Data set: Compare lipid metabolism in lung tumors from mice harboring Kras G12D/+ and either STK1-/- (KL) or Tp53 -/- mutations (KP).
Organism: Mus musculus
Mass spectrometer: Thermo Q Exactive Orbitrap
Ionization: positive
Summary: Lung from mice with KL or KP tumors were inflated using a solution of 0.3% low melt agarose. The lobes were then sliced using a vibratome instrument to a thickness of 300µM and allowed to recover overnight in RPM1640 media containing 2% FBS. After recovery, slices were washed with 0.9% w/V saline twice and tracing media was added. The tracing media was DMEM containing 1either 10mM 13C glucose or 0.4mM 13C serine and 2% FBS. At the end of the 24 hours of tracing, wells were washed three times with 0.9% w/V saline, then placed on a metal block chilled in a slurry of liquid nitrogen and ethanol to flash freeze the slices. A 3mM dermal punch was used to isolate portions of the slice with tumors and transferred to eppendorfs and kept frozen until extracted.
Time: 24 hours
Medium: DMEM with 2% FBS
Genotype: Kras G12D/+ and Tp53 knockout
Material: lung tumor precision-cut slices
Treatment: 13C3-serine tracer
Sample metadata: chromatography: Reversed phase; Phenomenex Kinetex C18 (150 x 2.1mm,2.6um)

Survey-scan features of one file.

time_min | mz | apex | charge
11.87 | 623.502 | 2.3e6 | -
11.87 | 1422.088 | 2.0e6 | 1
11.87 | 793.305 | 8.9e5 | -
11.88 | 1548.133 | 1.2e6 | 1
11.88 | 768.814 | 1.2e6 | -
11.88 | 1574.134 | 7.9e5 | -
11.90 | 1480.074 | 2.9e6 | 1
11.90 | 1504.074 | 1.6e6 | 1
11.90 | 796.523 | 1.1e6 | -
11.90 | 734.510 | 1.1e6 | -
11.90 | 1410.086 | 8.8e5 | -
11.90 | 1461.072 | 1.4e6 | -
11.90 | 1455.061 | 1.1e6 | -
11.92 | 1504.034 | 3.4e6 | 1
11.92 | 678.507 | 1.4e6 | -
11.92 | 1525.140 | 1.1e6 | -
11.92 | 1463.150 | 7.5e5 | -
11.93 | 781.555 | 4.9e6 | -
11.93 | 1430.058 | 1.3e6 | 1
11.94 | 599.503 | 6.5e6 | 1
11.94 | 767.576 | 4.1e6 | -
11.94 | 1438.027 | 2.2e6 | 1
11.94 | 1463.030 | 1.4e6 | -
11.94 | 816.590 | 1.3e6 | -
11.94 | 818.625 | 1.2e6 | -
11.95 | 575.503 | 6.9e6 | 1
11.95 | 772.527 | 4.3e6 | 1
11.95 | 648.495 | 4.2e6 | -
11.95 | 1408.072 | 1.6e6 | -
11.95 | 575.473 | 1.1e6 | -
11.96 | 1432.036 | 7.3e6 | 1
11.96 | 710.512 | 4.0e6 | 1
11.96 | 762.503 | 2.2e6 | 1
11.96 | 1464.041 | 2.1e6 | 1
11.96 | 800.579 | 2.0e6 | 1
11.96 | 1531.088 | 1.8e6 | -
11.96 | 1506.084 | 1.7e6 | 1
11.96 | 1448.065 | 1.6e6 | -
11.96 | 607.566 | 1.3e6 | -
11.96 | 1406.058 | 1.2e6 | -
11.97 | 842.626 | 3.7e6 | 1
11.97 | 754.574 | 2.2e6 | -
11.97 | 882.601 | 2.1e6 | 1
11.97 | 743.606 | 1.4e6 | -
11.97 | 1572.099 | 1.4e6 | 1
11.97 | 1488.042 | 1.3e6 | 1
11.97 | 814.558 | 1.3e6 | -
11.97 | 793.592 | 5.5e6 | 1
11.97 | 1528.127 | 3.8e6 | 1
11.97 | 738.504 | 2.8e6 | 1
11.97 | 750.532 | 1.9e6 | -
11.97 | 714.540 | 8.9e5 | -
11.97 | 575.491 | 7.0e5 | -
11.98 | 1549.101 | 6.1e6 | -
11.98 | 730.574 | 2.0e6 | 1
11.98 | 1509.162 | 2.0e6 | 1
11.98 | 649.499 | 1.9e6 | -
11.98 | 1530.049 | 1.7e6 | 1
11.98 | 627.534 | 1.2e6 | -
11.98 | 836.543 | 1.2e6 | -
11.98 | 934.822 | 1.1e6 | -
11.98 | 728.522 | 7.4e5 | -
11.99 | 1616.161 | 4.9e6 | 1
11.99 | 768.590 | 4.8e6 | 1
11.99 | 1545.156 | 3.9e6 | -
11.99 | 522.597 | 2.7e6 | -
11.99 | 830.567 | 2.4e6 | 1
11.99 | 1462.081 | 1.8e6 | 1
11.99 | 813.546 | 1.8e6 | -
11.99 | 1486.081 | 1.4e6 | 1
11.99 | 650.512 | 1.3e6 | -
11.99 | 789.545 | 1.2e6 | -
11.99 | 755.578 | 1.2e6 | -
11.99 | 771.572 | 1.2e6 | -
11.99 | 699.515 | 1.1e6 | -
11.99 | 1559.175 | 1.1e6 | -
11.99 | 895.757 | 1.0e6 | -
11.99 | 781.621 | 9.4e5 | -
11.99 | 686.511 | 7.1e5 | -
11.99 | 1423.094 | 7.0e5 | -
12.00 | 1554.146 | 3.7e6 | 1
12.00 | 928.832 | 2.8e6 | -
12.00 | 1187.750 | 1.4e6 | -
12.01 | 1476.134 | 4.3e6 | -
12.01 | 1574.112 | 3.3e6 | 1
12.01 | 1506.048 | 3.3e6 | 1
12.01 | 946.784 | 1.9e6 | -
12.01 | 750.595 | 1.8e6 | -
12.01 | 1535.177 | 1.3e6 | 1
12.01 | 900.783 | 1.3e6 | -
12.01 | 814.559 | 1.2e6 | -
12.01 | 816.573 | 1.1e6 | -
12.01 | 837.546 | 1.0e6 | -
12.01 | 844.587 | 9.6e5 | -
12.02 | 1530.145 | 6.2e6 | 1
12.02 | 1483.053 | 4.4e6 | 1
12.02 | 750.544 | 4.2e6 | 1
12.02 | 1532.064 | 3.4e6 | 1
12.02 | 896.770 | 2.7e6 | -
12.02 | 625.519 | 2.7e6 | 1
12.02 | 860.805 | 2.2e6 | -
12.02 | 730.538 | 1.9e6 | 1
12.02 | 949.794 | 1.7e6 | 1
12.02 | 523.600 | 1.4e6 | -
12.02 | 712.528 | 1.4e6 | -
12.02 | 923.780 | 1.3e6 | -
12.02 | 1512.099 | 1.3e6 | 1
12.02 | 1631.980 | 1.1e6 | -
12.02 | 930.843 | 9.8e5 | -
12.02 | 778.574 | 9.7e5 | -
12.02 | 973.795 | 9.3e5 | -
12.02 | 812.615 | 8.0e5 | -
12.02 | 839.554 | 7.8e5 | -
12.03 | 1550.110 | 6.0e6 | 1
12.03 | 704.522 | 4.7e6 | -
12.03 | 719.605 | 2.6e6 | 1
12.03 | 859.653 | 2.0e6 | 1
12.03 | 860.606 | 1.7e6 | -
12.03 | 1433.077 | 1.5e6 | -
12.03 | 738.661 | 1.1e6 | -
12.03 | 860.314 | 9.9e5 | 3
12.03 | 1436.104 | 8.2e5 | -
12.03 | 702.544 | 8.1e5 | -
12.03 | 577.519 | 6.6e5 | -
12.04 | 1527.111 | 2.6e6 | -
12.04 | 788.519 | 2.1e6 | 1
12.04 | 816.554 | 1.1e6 | -
12.04 | 886.822 | 1.1e6 | -
12.04 | 1490.057 | 8.8e5 | -
12.04 | 840.555 | 7.6e5 | -
12.04 | 1438.122 | 7.5e5 | -
12.04 | 774.711 | 6.6e5 | -
12.04 | 1474.123 | 7.4e6 | 1
12.04 | 512.197 | 6.8e6 | 1
12.04 | 1508.063 | 4.3e6 | 1
12.04 | 889.021 | 4.2e6 | 2
12.04 | 1265.845 | 3.4e6 | 1
12.04 | 1462.122 | 2.7e6 | 1
12.04 | 931.842 | 2.7e6 | 1
12.04 | 601.519 | 2.7e6 | 1
12.04 | 1432.111 | 2.5e6 | 1
12.04 | 1498.126 | 2.4e6 | 1
12.04 | 929.836 | 2.0e6 | -
12.04 | 544.457 | 2.0e6 | 1
12.04 | 1777.035 | 1.9e6 | 1
12.04 | 738.540 | 1.8e6 | 1
12.04 | 1571.172 | 1.8e6 | -
12.04 | 1485.065 | 1.6e6 | -
12.04 | 736.528 | 1.5e6 | 1
12.04 | 974.749 | 1.2e6 | 1
12.04 | 1440.042 | 1.1e6 | 1
12.04 | 970.785 | 1.1e6 | -
12.04 | 1514.058 | 9.8e5 | 1
12.04 | 533.493 | 9.6e5 | -
12.04 | 805.577 | 9.4e5 | -
12.04 | 1632.983 | 9.2e5 | -
12.04 | 713.531 | 8.6e5 | -
12.04 | 866.589 | 7.9e5 | -
12.04 | 849.763 | 7.5e5 | -
12.04 | 935.825 | 7.5e5 | -
12.04 | 914.817 | 7.2e5 | -
12.05 | 873.764 | 5.1e6 | 1
12.05 | 947.779 | 4.7e6 | 1
12.05 | 714.618 | 4.5e6 | 1
12.05 | 815.991 | 3.1e6 | 2
12.05 | 871.756 | 2.6e6 | 1
12.05 | 788.596 | 2.4e6 | -
12.05 | 657.234 | 2.4e6 | -
12.05 | 899.780 | 2.3e6 | -
12.05 | 705.525 | 1.9e6 | -
12.05 | 902.029 | 1.6e6 | 2
12.05 | 861.809 | 1.3e6 | -
12.05 | 1194.818 | 1.3e6 | 1
12.05 | 1416.042 | 1.1e6 | -
12.05 | 1292.865 | 1.1e6 | -
12.05 | 724.681 | 1.1e6 | -
12.05 | 1432.073 | 1.0e6 | -
12.05 | 924.783 | 7.5e5 | -
12.06 | 774.543 | 2.6e6 | 1
12.06 | 1630.977 | 1.3e6 | -
12.06 | 780.589 | 1.3e6 | -
12.06 | 1456.076 | 1.3e6 | -
12.06 | 705.562 | 1.0e6 | -
12.06 | 838.559 | 8.3e5 | -
12.07 | 820.584 | 7.1e6 | 1
12.07 | 1574.152 | 4.6e6 | 1
12.07 | 754.537 | 2.5e6 | -
12.07 | 774.591 | 2.1e6 | -
12.07 | 1548.140 | 1.9e6 | 1
12.07 | 1335.850 | 1.3e6 | -
12.07 | 1580.149 | 1.1e6 | -
12.07 | 1556.100 | 7.5e5 | -
12.08 | 1480.130 | 4.9e6 | 1
12.08 | 1532.104 | 1.4e6 | 1
12.08 | 804.573 | 1.1e6 | -
12.08 | 1442.106 | 1.0e6 | -
12.08 | 658.237 | 9.3e5 | -
12.08 | 700.528 | 8.5e5 | -
12.08 | 586.522 | 6.8e5 | -
12.09 | 1466.115 | 7.0e6 | 1
